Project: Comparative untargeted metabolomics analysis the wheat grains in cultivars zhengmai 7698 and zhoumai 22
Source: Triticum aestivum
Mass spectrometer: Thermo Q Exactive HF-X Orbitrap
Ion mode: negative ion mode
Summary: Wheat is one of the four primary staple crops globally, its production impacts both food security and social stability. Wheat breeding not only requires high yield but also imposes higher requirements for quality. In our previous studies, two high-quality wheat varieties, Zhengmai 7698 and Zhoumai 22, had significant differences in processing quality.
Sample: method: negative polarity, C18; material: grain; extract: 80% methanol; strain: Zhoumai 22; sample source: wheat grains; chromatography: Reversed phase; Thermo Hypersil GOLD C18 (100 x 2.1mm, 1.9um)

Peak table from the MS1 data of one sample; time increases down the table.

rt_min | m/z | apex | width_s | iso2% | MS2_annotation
1.34 | 439.086 | 9.0e7 | 14 | 4 |
1.34 | 157.036 | 3.4e7 | 3 | - |
1.34 | 451.122 | 2.9e7 | 2 | 32 |
1.34 | 151.060 | 2.1e7 | 10 | - |
1.34 | 357.104 | 1.8e7 | 3 | - |
1.34 | 613.071 | 1.4e7 | 2 | - |
1.34 | 634.189 | 1.3e7 | 2 | 32 |
1.35 | 223.046 | 6.6e7 | 9 | 2 |
1.35 | 488.162 | 1.7e7 | 3 | - |
1.35 | 796.242 | 1.3e7 | 2 | - |
1.35 | 197.066 | 1.1e7 | 6 | - |
1.36 | 377.086 | 1.7e9 | 6 | 31 |
1.36 | 115.002 | 3.3e7 | 2 | - |
1.36 | 404.104 | 3.1e7 | 7 | - |
1.36 | 507.156 | 3.1e7 | 3 | - |
1.36 | 539.139 | 1.4e9 | 10 | 35 |
1.36 | 719.202 | 2.7e7 | 9 | - |
1.36 | 650.215 | 1.3e7 | 9 | - |
1.36 | 721.201 | 1.0e7 | 10 | - |
1.37 | 701.192 | 1.4e8 | 10 | - |
1.37 | 209.066 | 9.6e7 | 9 | - | C7H13O7-
1.37 | 661.176 | 2.7e7 | 10 | 39 |
1.37 | 609.189 | 2.5e7 | 10 | 7 |
1.37 | 881.255 | 2.4e7 | 11 | - |
1.37 | 566.157 | 2.0e7 | 9 | 11 |
1.37 | 129.018 | 1.7e7 | 3 | - |
1.37 | 704.193 | 1.3e7 | 9 | - |
1.37 | 341.090 | 1.0e7 | 11 | - |
1.38 | 267.072 | 7.0e7 | 10 | - |
1.38 | 179.055 | 5.0e7 | 10 | - |
1.38 | 149.045 | 2.2e7 | 9 | - |
1.38 | 236.077 | 2.1e7 | 10 | - | C8H14NO7-
1.38 | 207.050 | 1.0e7 | 12 | - |
1.39 | 191.019 | 8.9e8 | 8 | 1 |
1.39 | 111.008 | 5.3e7 | 8 | - |
1.39 | 173.008 | 2.3e7 | 9 | - |
1.39 | 346.056 | 1.7e7 | 13 | - | C10H13N5O7P-
1.39 | 295.103 | 1.2e7 | 10 | - |
1.39 | 205.035 | 1.1e7 | 11 | - |
1.40 | 133.013 | 1.0e9 | 18 | 1 |
1.40 | 549.167 | 6.2e8 | 11 | 5 |
1.40 | 387.114 | 5.1e8 | 13 | 4 |
1.40 | 1007.331 | 2.1e8 | 10 | 16 |
1.40 | 683.225 | 1.5e8 | 11 | 9 |
1.40 | 115.002 | 6.7e7 | 3 | - |
1.40 | 475.130 | 6.3e7 | 12 | 3 | C16H27O16-
1.40 | 1043.308 | 5.4e7 | 10 | 44 |
1.40 | 1169.384 | 4.2e7 | 9 | 19 |
1.40 | 771.242 | 2.9e7 | 10 | 12 |
1.40 | 603.178 | 1.9e7 | 11 | - |
1.40 | 891.284 | 1.3e7 | 5 | 12 |
1.40 | 147.029 | 1.2e7 | 9 | - |
1.40 | 626.202 | 1.1e7 | 10 | - |
1.40 | 1053.337 | 1.1e7 | 7 | 25 |
1.40 | 883.254 | 1.0e7 | 10 | - |
1.41 | 845.278 | 1.7e8 | 11 | 12 |
1.41 | 711.221 | 6.7e7 | 10 | 24 |
1.41 | 306.076 | 6.2e7 | 14 | - |
1.41 | 1205.359 | 1.2e7 | 10 | 48 |
1.42 | 503.162 | 1.0e9 | 12 | 5 |
1.42 | 115.003 | 5.4e7 | 6 | - |
1.42 | 703.190 | 4.8e7 | 10 | - |
1.42 | 827.268 | 1.8e7 | 11 | - |
1.42 | 470.151 | 1.3e7 | 9 | - |
1.42 | 619.173 | 1.2e7 | 11 | - |
1.42 | 989.320 | 1.2e7 | 11 | - |
1.42 | 863.244 | 1.1e7 | 11 | - |
1.43 | 665.215 | 1.4e8 | 11 | 8 |
1.43 | 601.138 | 1.2e8 | 19 | 6 |
1.43 | 625.199 | 4.1e7 | 10 | - |
1.43 | 632.205 | 2.0e7 | 8 | - |
1.43 | 128.034 | 1.7e7 | 6 | - |
1.43 | 763.190 | 1.5e7 | 21 | - |
1.45 | 341.109 | 1.0e9 | 14 | 3 |
1.45 | 591.178 | 1.2e7 | 10 | - |
1.45 | 429.125 | 1.2e7 | 10 | - |
1.48 | 133.016 | 1.5e7 | 3 | - |
1.50 | 637.184 | 6.6e7 | 18 | - | C22H37O21-
1.58 | 659.166 | 1.6e7 | 13 | - |
1.63 | 799.237 | 1.2e7 | 20 | - |
1.73 | 115.003 | 3.5e7 | 8 | - |
1.73 | 134.016 | 2.6e7 | 10 | - |
1.73 | 289.018 | 2.2e7 | 8 | 3 |
1.80 | 346.056 | 2.3e7 | 7 | 2 |
1.83 | 112.985 | 1.2e7 | 2 | - |
1.83 | 619.173 | 1.1e7 | 7 | - |
1.87 | 115.003 | 2.2e7 | 4 | - |
1.87 | 112.984 | 1.3e7 | 16 | - |
1.88 | 665.216 | 5.0e7 | 6 | 7 |
1.88 | 711.221 | 3.1e7 | 6 | 9 |
1.94 | 115.003 | 3.1e7 | 6 | - |
1.96 | 147.029 | 1.6e7 | 8 | - |
1.97 | 111.008 | 1.1e7 | 8 | - |
1.97 | 128.034 | 1.0e7 | 5 | - |
1.99 | 117.018 | 2.8e7 | 9 | - |
1.99 | 112.985 | 1.2e7 | 2 | - |
2.01 | 306.077 | 1.4e8 | 8 | 4 |
2.01 | 328.059 | 2.7e7 | 8 | 4 |
2.08 | 161.045 | 1.1e7 | 58 | - | C6H9O5-
2.11 | 147.029 | 2.2e7 | 11 | 1 |
2.12 | 129.018 | 1.3e7 | 17 | - |
2.16 | 111.008 | 2.6e7 | 11 | - |
2.16 | 128.034 | 2.0e7 | 11 | - |
2.18 | 191.015 | 1.3e7 | 5 | - |
2.24 | 191.019 | 6.3e8 | 14 | 1 |
2.24 | 111.008 | 3.9e7 | 8 | - |
2.24 | 405.029 | 2.0e7 | 8 | 3 |
2.29 | 129.018 | 1.3e7 | 14 | - |
2.31 | 173.008 | 2.5e7 | 17 | 1 |
2.36 | 128.034 | 5.2e7 | 8 | 1 |
2.38 | 121.028 | 1.6e7 | 15 | - |
2.42 | 115.003 | 1.5e7 | 8 | - |
2.44 | 112.985 | 1.2e7 | 2 | - |
2.46 | 243.062 | 2.0e7 | 11 | - |
2.51 | 115.003 | 2.3e7 | 4 | - |
2.60 | 115.003 | 2.9e7 | 10 | 1 |
2.68 | 117.018 | 4.6e7 | 16 | - |
2.80 | 142.050 | 1.3e7 | 26 | - |
2.82 | 117.018 | 5.5e7 | 12 | - |
2.85 | 112.985 | 1.3e7 | 8 | - |
3.08 | 112.985 | 1.4e7 | 5 | - |
3.12 | 121.028 | 1.8e7 | 61 | - |
3.16 | 112.985 | 1.3e7 | 2 | - |
3.24 | 112.985 | 1.3e7 | 3 | - |
3.30 | 112.985 | 1.4e7 | 7 | - |
3.40 | 112.985 | 1.4e7 | 6 | - |
3.53 | 134.046 | 1.3e7 | 14 | - |
3.57 | 112.985 | 1.3e7 | 3 | - |
3.62 | 295.104 | 9.9e6 | 19 | 2 |
3.65 | 121.028 | 1.7e7 | 20 | - |
3.73 | 112.985 | 1.4e7 | 10 | - |
3.80 | 112.985 | 1.4e7 | 4 | - |
3.86 | 112.985 | 1.4e7 | 4 | - |
3.95 | 112.985 | 1.4e7 | 4 | - |
3.99 | 121.028 | 1.8e7 | 30 | - |
4.07 | 112.985 | 1.5e7 | 6 | - |
4.22 | 112.985 | 1.5e7 | 5 | - |
4.29 | 112.985 | 1.5e7 | 3 | - |
4.33 | 112.985 | 1.6e7 | 3 | - |
4.34 | 121.028 | 1.8e7 | 2 | - |
4.41 | 121.028 | 1.7e7 | 5 | - |
4.45 | 121.028 | 1.7e7 | 19 | - |
4.45 | 112.985 | 1.7e7 | 6 | - |
4.56 | 112.985 | 1.9e7 | 8 | - |
4.62 | 266.090 | 1.6e7 | 5 | 1 |
4.65 | 112.985 | 1.9e7 | 4 | - |
4.69 | 595.189 | 1.6e7 | 5 | 7 |
4.75 | 787.252 | 1.2e7 | 5 | 10 |
4.76 | 625.199 | 5.6e8 | 4 | 8 |
4.76 | 671.205 | 1.6e8 | 4 | 8 |
4.76 | 693.187 | 7.1e7 | 5 | 8 |
4.76 | 661.176 | 3.9e7 | 4 | 34 |
4.77 | 485.151 | 1.0e7 | 5 | 5 |
4.79 | 463.146 | 3.3e7 | 6 | 4 | C19H27O13-
4.80 | 112.984 | 3.0e7 | 12 | - |
4.80 | 701.215 | 1.4e7 | 4 | 9 |
4.81 | 655.210 | 8.3e7 | 5 | 8 |
4.81 | 723.199 | 1.1e7 | 5 | 10 |
4.82 | 309.112 | 1.9e7 | 4 | 5 |
4.87 | 372.094 | 3.4e7 | 5 | 3 |
4.90 | 241.083 | 3.3e7 | 5 | - |
4.90 | 287.089 | 2.4e7 | 5 | 2 |
4.90 | 295.104 | 6.9e7 | 5 | 2 |
4.90 | 164.071 | 1.1e7 | 4 | - | C9H11NO2 [M-H]-
4.91 | 112.985 | 2.1e7 | 6 | - |
4.91 | 174.955 | 1.9e7 | 151 | - |
4.95 | 261.008 | 1.4e7 | 5 | 4 |
4.96 | 164.071 | 1.7e7 | 4 | - | C9H11NO2 [M-H]-
4.98 | 309.120 | 1.6e7 | 10 | 2 |
4.98 | 315.073 | 1.1e7 | 6 | 26 |
4.98 | 232.059 | 1.1e7 | 8 | - |
5.02 | 472.160 | 1.6e7 | 4 | 4 |
5.04 | 380.157 | 5.0e7 | 5 | 3 |
5.05 | 607.189 | 2.5e7 | 6 | 7 |
5.06 | 218.103 | 1.9e8 | 7 | 1 |
5.06 | 286.091 | 2.3e7 | 6 | - |
5.06 | 131.034 | 1.2e7 | 7 | - |
5.08 | 279.109 | 2.1e7 | 8 | 2 |
5.11 | 425.077 | 5.7e7 | 5 | 7 |
5.11 | 206.046 | 2.4e7 | 6 | - |
5.11 | 359.099 | 1.8e7 | 5 | - | C15H19O10-
5.11 | 146.024 | 1.1e7 | 5 | - |
5.12 | 341.091 | 2.2e7 | 8 | 4 |
5.12 | 537.309 | 1.0e7 | 5 | 5 |
5.14 | 553.178 | 1.6e7 | 5 | 5 |
5.15 | 572.124 | 1.0e7 | 5 | - |
5.16 | 504.137 | 7.3e7 | 6 | 5 | C20H26NO14-
5.17 | 517.157 | 1.0e7 | 7 | - |
5.18 | 401.109 | 1.2e7 | 8 | - |
5.20 | 387.094 | 1.2e7 | 5 | - |
5.22 | 417.104 | 1.2e8 | 5 | 4 |
5.22 | 271.070 | 9.6e7 | 6 | 1 | C12H12N2NaO4-
5.22 | 313.093 | 2.9e7 | 5 | 4 |
5.22 | 225.064 | 2.3e7 | 6 | - | C11H10N2NaO2-
5.22 | 439.086 | 2.3e7 | 5 | - |
5.22 | 443.193 | 1.7e7 | 5 | - |
5.22 | 367.104 | 1.6e7 | 5 | - | 3-O-Feruloylquinic acid, C17H20O9 [M-H]-
5.22 | 497.143 | 1.2e7 | 5 | - |
5.23 | 203.082 | 4.0e8 | 5 | 1 |
5.23 | 429.155 | 1.0e8 | 5 | 40 |
5.23 | 116.049 | 4.9e7 | 5 | - |
5.23 | 447.115 | 2.0e7 | 5 | 7 | C18H23O13-
5.23 | 142.065 | 1.8e7 | 5 | - |
5.23 | 407.173 | 1.2e7 | 3 | - |
5.23 | 655.227 | 1.1e7 | 3 | - |
5.24 | 579.136 | 3.3e7 | 5 | 6 |
5.24 | 537.183 | 2.8e7 | 5 | 5 |
5.24 | 485.188 | 1.1e7 | 5 | - |
5.25 | 391.124 | 3.0e7 | 6 | 4 |
5.25 | 158.081 | 2.4e7 | 5 | - |
5.25 | 519.173 | 1.7e7 | 5 | - |
5.25 | 395.156 | 1.3e7 | 6 | - |
5.25 | 549.207 | 1.3e7 | 4 | - |
5.26 | 323.135 | 2.6e8 | 5 | 3 |
5.27 | 489.162 | 4.1e7 | 5 | - |
5.27 | 555.173 | 1.1e7 | 6 | - |
5.27 | 137.023 | 1.0e7 | 11 | - |
5.28 | 145.050 | 1.6e7 | 5 | - |
5.28 | 337.114 | 1.4e7 | 5 | - |
5.31 | 138.055 | 1.5e7 | 5 | - |
5.32 | 563.141 | 5.7e8 | 5 | 7 |
5.32 | 269.103 | 3.1e7 | 6 | - |
5.32 | 623.163 | 2.9e7 | 6 | 8 |
5.32 | 631.129 | 2.8e7 | 4 | 7 |
5.32 | 455.177 | 1.3e7 | 7 | - | C18H31O13-
5.33 | 593.152 | 4.2e7 | 6 | 8 |
5.33 | 413.109 | 3.3e7 | 5 | - |
5.33 | 232.083 | 1.0e7 | 5 | - |
5.34 | 403.092 | 2.2e7 | 5 | - |
5.35 | 373.081 | 3.6e7 | 5 | 4 |
5.35 | 769.199 | 3.2e7 | 5 | 11 |
5.35 | 382.115 | 1.8e7 | 5 | - | C17H20NO9-
5.35 | 589.178 | 1.7e7 | 5 | - |
5.35 | 605.173 | 1.5e7 | 5 | - |
5.35 | 447.094 | 1.0e7 | 5 | - |
5.36 | 153.018 | 5.8e7 | 2 | - |
5.37 | 433.136 | 4.2e7 | 5 | 4 |
5.37 | 611.199 | 2.6e7 | 5 | 7 |
5.37 | 581.188 | 1.7e7 | 5 | - |
5.37 | 168.042 | 1.6e7 | 4 | - |
5.38 | 535.183 | 5.5e7 | 5 | - |
5.38 | 739.188 | 1.8e7 | 5 | 11 |
5.39 | 581.225 | 5.4e7 | 5 | 7 |
5.39 | 425.167 | 1.9e7 | 6 | - |
5.41 | 323.135 | 2.1e8 | 5 | 3 |
5.41 | 565.193 | 4.6e7 | 5 | 6 |
5.41 | 349.114 | 3.4e7 | 5 | - | C14H21O10-
5.42 | 431.193 | 5.9e7 | 6 | - |
5.42 | 403.161 | 2.6e7 | 5 | - |
5.42 | 165.019 | 1.6e7 | 6 | - | C8H5O4-
5.42 | 533.131 | 1.5e7 | 5 | - |
5.42 | 130.992 | 1.3e7 | 16 | - |
5.43 | 305.107 | 3.5e7 | 5 | 5 |
5.43 | 607.168 | 1.1e7 | 5 | - |
5.44 | 691.189 | 1.1e7 | 5 | - |
5.45 | 293.125 | 2.1e8 | 6 | 2 |
5.45 | 175.061 | 6.6e7 | 5 | - | 2-Isopropylmalic acid, C7H12O5 [M-H]-
5.45 | 361.112 | 1.7e7 | 6 | - |
5.46 | 415.162 | 2.1e8 | 6 | 13 |
5.46 | 366.120 | 7.4e7 | 5 | 3 |
5.46 | 303.091 | 1.6e7 | 4 | - |
5.46 | 483.149 | 9.9e6 | 6 | - |
5.46 | 461.110 | 4.3e7 | 5 | 5 |
5.46 | 431.099 | 1.2e7 | 5 | - |
5.46 | 327.109 | 1.2e7 | 5 | - |
5.47 | 621.220 | 1.2e7 | 5 | 12 |
5.48 | 371.099 | 1.1e8 | 4 | 3 |
5.48 | 497.225 | 2.5e7 | 4 | 5 |
5.48 | 337.151 | 2.2e7 | 5 | - |
5.48 | 439.086 | 1.1e7 | 4 | - |
5.49 | 351.130 | 2.3e8 | 5 | 3 |
5.49 | 397.187 | 3.6e7 | 5 | - |
5.49 | 121.028 | 3.0e7 | 6 | - |
5.49 | 445.172 | 2.4e7 | 5 | - |
5.49 | 419.118 | 2.0e7 | 5 | - |
5.50 | 385.114 | 1.3e8 | 5 | 3 |
5.51 | 453.102 | 1.3e7 | 5 | - |
5.52 | 172.097 | 3.1e7 | 5 | - |
5.52 | 129.055 | 1.7e7 | 7 | - |
5.52 | 593.188 | 1.4e7 | 4 | - |
5.53 | 401.182 | 3.7e7 | 9 | - |
5.53 | 151.039 | 1.5e7 | 4 | - |
5.53 | 157.050 | 1.3e7 | 4 | - |
5.54 | 469.193 | 1.8e7 | 6 | - |
5.54 | 186.113 | 1.2e7 | 4 | - | C9H16NO3-
5.55 | 246.098 | 1.4e7 | 5 | - | C10H16NO6-
5.56 | 387.095 | 1.6e7 | 5 | - |
5.57 | 193.050 | 2.8e7 | 5 | - |
5.58 | 253.108 | 1.6e8 | 5 | 1 | C13H17O5-
5.58 | 209.118 | 3.4e7 | 4 | - |
5.58 | 449.203 | 2.9e7 | 5 | - |
5.58 | 191.107 | 2.6e7 | 4 | - |
5.58 | 321.096 | 1.1e7 | 5 | - |
5.59 | 168.989 | 1.3e8 | 4 | - |
5.59 | 212.979 | 3.6e7 | 4 | - | C4HF7O2 [M-H]-
5.59 | 959.284 | 2.0e7 | 5 | 21 | C45H51O23-
5.59 | 787.283 | 1.8e7 | 5 | 11 |
5.59 | 591.173 | 1.3e7 | 5 | - | C28H31O14-
5.59 | 553.324 | 1.2e7 | 8 | 21 |
5.61 | 403.140 | 1.1e7 | 5 | 11 |
5.62 | 337.151 | 1.6e7 | 5 | - |
5.64 | 399.166 | 6.8e7 | 4 | - |
5.64 | 373.130 | 3.1e7 | 4 | - |
5.64 | 173.081 | 1.2e7 | 5 | - | C8H13O4-
5.67 | 307.140 | 9.7e7 | 5 | 2 |
5.68 | 535.313 | 4.8e7 | 7 | - |
5.68 | 131.070 | 2.0e7 | 5 | - |
5.68 | 405.177 | 1.2e7 | 4 | - |
5.69 | 365.146 | 1.5e7 | 5 | - |
5.69 | 261.135 | 1.3e7 | 4 | - |
5.69 | 537.329 | 9.9e6 | 12 | 21 |
5.70 | 183.066 | 2.6e7 | 4 | - |
5.72 | 195.102 | 1.5e7 | 4 | - |
5.72 | 259.001 | 1.2e7 | 25 | - |
5.72 | 341.103 | 1.0e7 | 5 | - |
5.73 | 180.989 | 2.1e7 | 8 | - |
5.73 | 287.150 | 1.5e7 | 5 | - |
5.79 | 192.989 | 1.5e7 | 19 | - |
5.80 | 149.096 | 3.0e7 | 5 | - |
5.80 | 237.113 | 2.8e7 | 5 | - |
5.80 | 305.101 | 9.9e6 | 5 | - | C14H18NaO6-
5.81 | 239.129 | 3.8e7 | 4 | - | C13H19O4-
5.83 | 187.097 | 1.6e8 | 4 | - |
5.83 | 861.247 | 2.0e7 | 5 | 11 |
5.83 | 533.297 | 1.3e7 | 20 | - |
5.83 | 291.007 | 1.2e7 | 27 | - |
5.84 | 209.079 | 6.8e7 | 4 | - |
5.84 | 125.096 | 1.3e7 | 4 | - |
5.84 | 243.124 | 1.3e7 | 8 | - |
5.84 | 277.067 | 1.2e7 | 5 | - |
5.85 | 343.213 | 2.0e7 | 13 | - |
5.86 | 171.102 | 2.3e7 | 4 | - |
5.88 | 204.989 | 1.2e7 | 22 | - |
5.90 | 373.187 | 1.0e7 | 5 | - |
5.91 | 389.255 | 1.2e7 | 12 | - |
5.91 | 218.986 | 9.9e6 | 5 | - |
5.91 | 298.943 | 9.2e7 | 4 | 5 |
5.91 | 563.344 | 5.4e7 | 6 | 7 | C28H51O11-
5.91 | 607.334 | 1.6e7 | 8 | - |
5.92 | 421.281 | 1.6e7 | 7 | - |
5.93 | 561.329 | 2.0e7 | 11 | - |
5.93 | 323.014 | 1.1e7 | 32 | - |
5.95 | 521.334 | 3.6e7 | 8 | 5 |
5.95 | 137.023 | 1.9e7 | 4 | - |
5.95 | 567.339 | 1.6e7 | 6 | - |
5.96 | 519.318 | 3.8e7 | 15 | - |
5.96 | 751.377 | 2.1e7 | 8 | 13 |
5.96 | 749.361 | 2.0e7 | 8 | - |
5.96 | 707.387 | 1.9e7 | 9 | - |
5.96 | 705.371 | 1.8e7 | 8 | - |
5.96 | 517.302 | 1.1e7 | 22 | - |
5.96 | 341.004 | 1.1e7 | 38 | - |
5.97 | 665.376 | 2.3e7 | 8 | 10 |
5.97 | 308.998 | 1.1e7 | 30 | - |
5.98 | 145.086 | 1.0e7 | 5 | - |
6.00 | 663.361 | 2.4e7 | 8 | - |
6.02 | 201.113 | 1.3e7 | 4 | - |
6.02 | 487.328 | 1.1e7 | 6 | - |
6.02 | 591.339 | 1.1e7 | 5 | - | C29H51O12-
6.02 | 345.228 | 1.1e7 | 9 | - |
6.03 | 547.349 | 4.5e7 | 5 | 6 |
6.03 | 264.991 | 1.2e7 | 23 | - |
6.04 | 545.334 | 2.4e7 | 5 | - | C28H49O10-
6.04 | 307.119 | 1.2e7 | 5 | - |
6.08 | 505.339 | 1.9e7 | 6 | - |
6.08 | 551.344 | 1.6e7 | 5 | - |
6.09 | 689.376 | 1.0e7 | 7 | 24 |
6.10 | 228.160 | 1.8e7 | 4 | - | C12H22NO3-
6.11 | 325.202 | 1.3e7 | 10 | - |
6.13 | 223.097 | 1.1e7 | 4 | - |
6.17 | 268.984 | 1.3e7 | 5 | - |
6.22 | 327.218 | 5.9e7 | 13 | 2 |
6.22 | 179.071 | 1.2e7 | 4 | - |
6.22 | 345.228 | 1.1e7 | 5 | - |
6.22 | 395.205 | 1.1e7 | 14 | - |
6.23 | 215.129 | 2.8e7 | 4 | - | C11H19O4-
6.23 | 237.111 | 1.5e7 | 4 | - |
6.24 | 373.260 | 2.5e7 | 5 | - |
6.26 | 405.286 | 1.9e7 | 5 | - |
6.26 | 371.244 | 1.2e7 | 7 | - |
6.29 | 331.249 | 4.8e7 | 4 | - |
6.29 | 503.323 | 2.0e7 | 21 | - |
6.29 | 399.237 | 1.0e7 | 4 | - |
6.31 | 242.176 | 3.0e7 | 4 | - |
6.32 | 112.985 | 3.6e7 | 39 | - |
6.33 | 501.307 | 1.9e7 | 9 | - |
6.33 | 227.129 | 1.3e7 | 5 | - | C12H19O4-
6.33 | 289.106 | 1.5e7 | 4 | - |
6.36 | 329.234 | 1.4e8 | 8 | 2 |
6.36 | 397.221 | 2.5e7 | 8 | - |
6.37 | 374.245 | 1.1e8 | 4 | 3 |
6.37 | 357.265 | 2.9e7 | 8 | - |
6.37 | 305.176 | 2.9e7 | 4 | - |
6.37 | 420.251 | 1.7e7 | 4 | - |
6.38 | 307.192 | 4.3e7 | 5 | - |
6.38 | 359.271 | 2.5e7 | 5 | - |
6.38 | 375.179 | 1.3e7 | 5 | - |
6.38 | 324.218 | 1.0e7 | 5 | - |
6.39 | 431.171 | 1.7e7 | 4 | - |
6.41 | 193.087 | 3.1e7 | 4 | - |
